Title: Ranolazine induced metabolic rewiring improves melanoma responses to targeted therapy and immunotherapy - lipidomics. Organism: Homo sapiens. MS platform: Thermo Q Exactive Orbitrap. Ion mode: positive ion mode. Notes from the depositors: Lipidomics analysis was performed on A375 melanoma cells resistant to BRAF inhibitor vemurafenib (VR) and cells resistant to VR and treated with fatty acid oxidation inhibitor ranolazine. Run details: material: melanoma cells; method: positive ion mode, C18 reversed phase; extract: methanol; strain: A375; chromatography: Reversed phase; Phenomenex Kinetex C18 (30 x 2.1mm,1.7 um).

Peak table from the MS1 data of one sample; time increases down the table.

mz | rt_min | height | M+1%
494.2973 | 4.04 | 3.6e4 | -
434.3128 | 4.04 | 3.6e4 | -
472.2919 | 4.04 | 3.6e4 | -
576.3755 | 4.04 | 3.5e4 | -
259.1181 | 4.04 | 3.5e4 | -
500.3225 | 4.04 | 3.5e4 | -
454.2660 | 4.04 | 3.4e4 | -
431.2436 | 4.04 | 3.4e4 | -
310.2019 | 4.04 | 3.1e4 | -
239.2010 | 4.06 | 3.3e4 | -
266.1392 | 4.06 | 3.0e4 | -
210.1208 | 4.08 | 7.6e4 | -
518.2971 | 4.08 | 2.9e4 | -
182.1423 | 4.15 | 3.4e4 | -
213.1910 | 4.17 | 7.4e4 | -
252.2284 | 4.17 | 4.9e4 | -
228.2327 | 4.17 | 3.5e4 | -
257.2672 | 4.17 | 3.3e4 | -
238.1443 | 4.17 | 3.1e4 | -
271.1181 | 4.19 | 3.1e4 | -
350.1815 | 4.21 | 3.9e4 | -
125.0965 | 4.21 | 3.5e4 | -
353.2693 | 4.21 | 3.5e4 | -
335.2221 | 4.21 | 3.2e4 | -
275.1494 | 4.21 | 3.0e4 | -
281.1388 | 4.23 | 6.1e4 | -
406.2807 | 4.23 | 2.9e4 | -
530.3344 | 4.25 | 3.2e4 | -
173.1176 | 4.30 | 6.3e4 | -
716.6346 | 4.32 | 9.2e4 | -
474.3437 | 4.32 | 5.1e4 | -
784.5860 | 4.32 | 4.8e4 | -
520.3494 | 4.32 | 4.6e4 | -
297.2067 | 4.32 | 3.5e4 | -
246.1341 | 4.32 | 3.3e4 | -
385.1862 | 4.32 | 3.3e4 | -
434.3123 | 4.32 | 3.1e4 | -
442.3163 | 4.32 | 3.0e4 | -
388.2333 | 4.34 | 4.9e4 | -
344.2070 | 4.34 | 3.9e4 | -
500.3589 | 4.34 | 3.5e4 | -
198.1129 | 4.34 | 3.5e4 | -
271.2273 | 4.34 | 3.4e4 | -
409.2588 | 4.34 | 3.0e4 | -
340.1970 | 4.39 | 4.0e4 | -
325.2380 | 4.39 | 3.4e4 | -
201.1125 | 4.41 | 8.0e4 | -
397.3321 | 4.41 | 3.8e4 | -
518.2969 | 4.41 | 3.6e4 | -
291.1959 | 4.41 | 3.5e4 | -
125.0601 | 4.43 | 4.1e4 | -
365.1964 | 4.43 | 3.6e4 | -
388.1966 | 4.45 | 4.0e4 | -
326.1967 | 4.45 | 3.6e4 | -
157.1226 | 4.45 | 3.0e4 | -
404.2649 | 4.47 | 5.1e4 | -
504.2812 | 4.47 | 4.7e4 | -
298.1655 | 4.47 | 4.1e4 | -
441.2482 | 4.47 | 3.8e4 | -
217.1227 | 4.47 | 3.6e4 | -
271.0510 | 4.47 | 3.2e4 | -
418.2230 | 4.49 | 3.7e4 | -
387.1807 | 4.49 | 3.4e4 | -
296.1862 | 4.49 | 3.4e4 | -
125.0964 | 4.49 | 3.2e4 | -
544.3851 | 4.49 | 3.1e4 | -
472.2917 | 4.52 | 3.5e4 | -
548.3444 | 4.52 | 3.0e4 | -
455.2639 | 4.54 | 3.9e4 | -
502.3747 | 4.54 | 3.5e4 | -
381.1912 | 4.54 | 3.4e4 | -
266.1391 | 4.54 | 3.2e4 | -
574.3598 | 4.54 | 3.2e4 | -
466.2600 | 4.56 | 1.3e5 | -
253.1439 | 4.56 | 1.1e5 | -
485.2736 | 4.56 | 9.2e4 | -
292.1759 | 4.56 | 8.9e4 | -
315.1809 | 4.56 | 8.5e4 | -
311.1493 | 4.56 | 4.8e4 | -
460.2546 | 4.56 | 4.1e4 | -
303.1807 | 4.56 | 3.8e4 | -
318.1553 | 4.56 | 3.4e4 | -
444.2590 | 4.56 | 3.4e4 | -
238.1442 | 4.56 | 3.2e4 | -
431.2434 | 4.56 | 3.2e4 | -
256.1183 | 4.56 | 3.0e4 | -
436.2700 | 4.58 | 2.8e5 | 28
419.2436 | 4.58 | 1.0e5 | -
187.0969 | 4.58 | 7.2e4 | -
394.2443 | 4.58 | 5.2e4 | -
364.2335 | 4.58 | 4.7e4 | -
267.1230 | 4.58 | 4.2e4 | -
530.3699 | 4.58 | 4.2e4 | -
228.1235 | 4.58 | 4.1e4 | -
254.1391 | 4.58 | 4.1e4 | -
458.2748 | 4.58 | 4.0e4 | -
794.5856 | 4.58 | 4.0e4 | -
181.1338 | 4.58 | 3.6e4 | -
781.5731 | 4.58 | 3.5e4 | -
272.1861 | 4.58 | 3.1e4 | -
